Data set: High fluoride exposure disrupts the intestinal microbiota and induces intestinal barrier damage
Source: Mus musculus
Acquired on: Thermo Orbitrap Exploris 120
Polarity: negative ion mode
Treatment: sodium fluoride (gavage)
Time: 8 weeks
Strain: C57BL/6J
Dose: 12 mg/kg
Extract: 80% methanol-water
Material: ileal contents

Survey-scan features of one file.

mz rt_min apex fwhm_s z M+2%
100.9296 6.84 1.2e6 2 - -
738.5058 6.84 1.0e6 7 - -
100.9391 6.84 1.0e6 9 - -
609.5285 6.84 9.4e5 5 - -
891.6944 6.84 8.0e5 8 - -
83.9311 6.84 7.5e5 3 - -
396.3103 6.84 6.3e5 2 - -
486.2850 6.84 6.2e5 9 - -
484.2773 6.84 4.3e5 4 - -
341.2684 6.84 3.9e5 2 - -
95.7978 6.84 3.7e5 2 - -
552.2413 6.84 1.9e6 2 1 -
455.2097 6.84 1.6e6 2 1 -
102.9376 6.84 1.3e6 6 - -
846.6659 6.84 1.2e6 9 - -
726.6237 6.84 9.1e5 4 - -
498.2928 6.84 5.7e5 5 - -
588.4330 6.84 5.2e5 6 - -
475.3418 6.84 3.9e5 2 - -
754.6559 6.84 3.8e5 4 - -
535.3632 6.84 3.6e5 1 - -
99.9256 6.85 2.3e6 10 - -
133.9233 6.85 1.8e6 8 - -
146.9271 6.85 1.6e6 12 - -
433.3307 6.85 1.3e6 2 1 -
259.1004 6.85 8.1e5 4 - -
297.2428 6.85 7.4e5 3 - -
764.5248 6.85 6.0e5 2 - -
603.4836 6.85 5.4e5 4 - -
602.5270 6.85 5.0e5 6 - -
375.2738 6.85 4.4e5 2 - -
650.4990 6.85 3.0e6 3 1 19
476.3152 6.85 1.5e6 2 1 -
539.3027 6.85 4.3e5 5 - -
100.9290 6.86 2.0e6 3 - -
100.9369 6.86 1.7e6 10 - -
391.2611 6.86 1.2e6 2 1 29
585.5271 6.86 5.4e5 6 - -
717.5277 6.86 4.2e5 4 - -
146.9386 6.86 3.8e5 4 - -
499.3094 6.86 3.6e5 5 - -
207.8364 6.86 3.5e5 4 - -
427.1995 6.86 1.6e6 3 1 -
480.3063 6.86 3.8e5 6 - -
589.4445 6.86 3.6e5 3 - -
365.2454 6.87 2.1e6 2 1 34
686.4658 6.87 1.9e6 4 1 -
128.9282 6.87 1.8e6 11 - -
590.4923 6.87 1.6e6 3 1 28
481.2977 6.87 5.8e5 8 - -
541.4463 6.87 5.2e5 3 - -
134.9216 6.87 5.1e5 4 - -
737.4974 6.87 4.6e5 5 - -
607.5077 6.87 3.5e5 3 - -
640.4700 6.87 1.5e6 2 1 38
144.9300 6.87 9.4e5 5 - -
598.4990 6.87 8.9e5 4 - -
722.4288 6.87 6.6e5 3 1 -
673.4528 6.87 6.4e5 3 - -
405.3130 6.87 5.6e5 3 - -
718.6106 6.87 4.8e5 4 - -
690.5795 6.87 4.7e5 3 1 52
665.5210 6.87 4.3e5 4 - -
529.1192 6.88 1.3e6 4 1 14
354.2998 6.88 1.3e6 2 - -
130.9288 6.88 6.7e5 9 - -
836.6367 6.88 5.4e5 8 - -
474.2848 6.88 4.4e5 8 - -
512.2133 6.88 2.7e6 2 1 -
469.2614 6.88 2.2e6 6 1 -
441.2302 6.88 1.5e6 3 1 -
644.4806 6.88 1.2e6 3 1 36
341.1416 6.88 1.2e6 2 1 -
672.4497 6.88 8.6e5 4 - -
100.9602 6.88 6.4e5 3 - -
100.9413 6.88 5.7e5 7 - -
313.2743 6.88 4.3e5 1 - -
466.3266 6.88 3.5e5 2 - -
448.2649 6.88 8.2e5 2 - -
593.4047 6.88 6.5e5 2 - -
454.2259 6.88 4.9e5 2 - -
215.0324 6.88 4.4e5 4 - -
144.9686 6.88 3.4e5 2 - -
654.4393 6.89 2.7e6 12 1 -
680.4551 6.89 6.1e5 3 1 -
458.0927 6.89 5.0e5 3 - -
518.2571 6.90 6.4e5 2 - -
454.3084 6.90 4.5e5 2 - -
460.0899 6.90 3.7e5 2 - -
197.8075 6.90 1.9e6 9 - -
418.3317 6.90 1.1e6 3 1 -
554.3363 6.91 8.4e5 10 1 -
396.2235 6.91 6.2e5 3 - -
94.8092 6.91 3.7e5 2 - -
433.1530 6.91 1.2e6 3 - -
373.1975 6.91 5.2e5 2 - -
434.1545 6.92 6.3e5 2 1 -
726.5297 6.92 3.5e5 4 - -
689.5563 6.92 7.7e5 3 1 -
169.8336 6.92 3.8e5 7 - -
906.5596 6.92 3.6e5 8 1 -
195.8104 6.93 1.2e6 12 - -
429.1735 6.93 6.5e5 3 1 -
714.4611 6.93 3.5e5 10 - -
704.4316 6.94 3.9e5 7 - -
299.2585 6.94 3.5e5 3 - -
234.8193 6.94 1.2e6 13 - -
153.8683 6.94 4.2e5 11 - -
367.2633 6.95 4.1e5 3 1 -
473.3050 6.95 3.9e5 3 - -
116.9208 6.96 2.4e6 2 - -
201.8586 6.96 6.8e5 19 - -
236.8165 6.96 4.4e5 6 - -
200.8584 6.96 3.0e6 19 - -
453.2516 6.97 6.6e5 11 - -
244.8481 6.97 6.4e5 17 - -
102.9376 6.98 7.2e5 3 - -
392.3006 6.98 3.5e5 7 - -
711.6500 7.00 4.5e5 4 - -
567.4618 7.00 1.7e6 3 1 8
391.2973 7.00 1.4e6 7 - -
455.2101 7.00 1.1e6 2 1 19
395.3521 7.00 5.0e5 9 1 -
403.1782 7.00 4.3e5 3 - -
892.8320 7.00 3.6e5 6 1 -
418.3162 7.00 3.6e5 12 - -
423.3081 7.01 1.0e6 8 1 -
132.8999 7.01 1.7e6 24 - -
393.2939 7.01 4.6e5 5 - -
138.8898 7.01 3.4e5 12 - -
100.9290 7.02 9.4e5 5 - -
102.9376 7.02 7.0e5 3 - -
480.2411 7.02 6.2e5 3 1 -
390.9167 7.02 3.5e5 11 - -
402.3003 7.02 2.8e6 3 1 4
502.2254 7.02 9.2e5 3 1 -
380.3154 7.03 1.8e6 3 1 -
144.9166 7.04 6.8e5 8 - -
672.4057 7.06 4.4e5 13 - -
407.2464 7.07 2.6e6 6 1 10
379.3207 7.08 1.1e6 6 - -
100.9291 7.08 6.6e5 4 - -
100.9298 7.08 5.5e5 3 - -
616.5157 7.09 3.5e5 9 - -
425.3625 7.10 8.5e5 13 - -
310.8409 7.10 3.8e5 19 - -
552.4622 7.10 3.4e5 18 - -
368.3160 7.11 8.2e5 3 1 -
565.2286 7.11 4.3e5 22 - -
624.5198 7.11 8.7e5 10 - -
417.3131 7.11 6.4e5 8 - -
696.4496 7.11 5.1e5 12 1 -
482.2643 7.12 1.5e6 11 - -
449.3239 7.12 9.5e5 11 1 -
117.9284 7.12 2.4e6 7 - -
714.4167 7.13 3.4e5 10 - -
313.8356 7.14 7.8e5 27 - -
284.8406 7.14 5.0e5 14 - -
739.5124 7.16 4.4e5 10 1 -
464.2927 7.17 5.7e5 3 - -
100.9292 7.17 5.1e5 6 - -
405.1729 7.17 1.4e6 6 - -
496.3024 7.17 7.7e5 3 1 -
377.2719 7.17 4.4e5 4 1 -
381.1938 7.17 4.1e5 1 - -
194.9055 7.17 4.1e5 2 - -
144.9156 7.17 3.8e5 9 - -
429.1937 7.17 3.5e5 1 - -
715.5133 7.19 5.9e5 8 1 20
406.1752 7.19 3.6e5 6 - -
299.2585 7.21 2.3e6 3 1 -
399.1834 7.21 5.7e5 5 1 -
184.9156 7.22 3.7e5 6 - -
579.3894 7.22 4.3e5 7 - -
256.8458 7.23 3.9e5 14 - -
429.1940 7.24 7.1e5 3 1 -
132.8676 7.24 8.9e5 8 - -
483.2776 7.25 3.0e6 11 - -
117.9284 7.25 2.9e6 2 - -
495.3134 7.26 1.5e6 6 1 11
425.2354 7.26 1.0e6 4 1 -
409.2249 7.26 4.1e5 3 1 -
577.3926 7.26 3.5e5 4 1 -
494.2570 7.26 2.9e6 3 1 7
484.2800 7.26 1.2e6 12 - -
451.3398 7.26 7.1e5 11 - -
551.3036 7.26 5.7e5 5 1 -
435.2199 7.27 2.8e6 4 1 9
453.2658 7.27 1.1e6 5 1 -
599.5005 7.27 1.1e6 5 - -
430.3084 7.27 6.4e5 3 1 40
601.5163 7.27 5.2e5 5 - -
621.4178 7.27 4.9e5 4 1 -
413.2239 7.27 4.3e5 3 - -
533.2911 7.28 9.9e5 9 - -
614.4917 7.28 8.6e5 4 1 -
656.4545 7.28 6.9e5 6 - -
316.9472 7.28 5.4e5 4 - -
263.9844 7.28 3.8e5 8 - -
809.4831 7.28 3.3e5 6 1 -
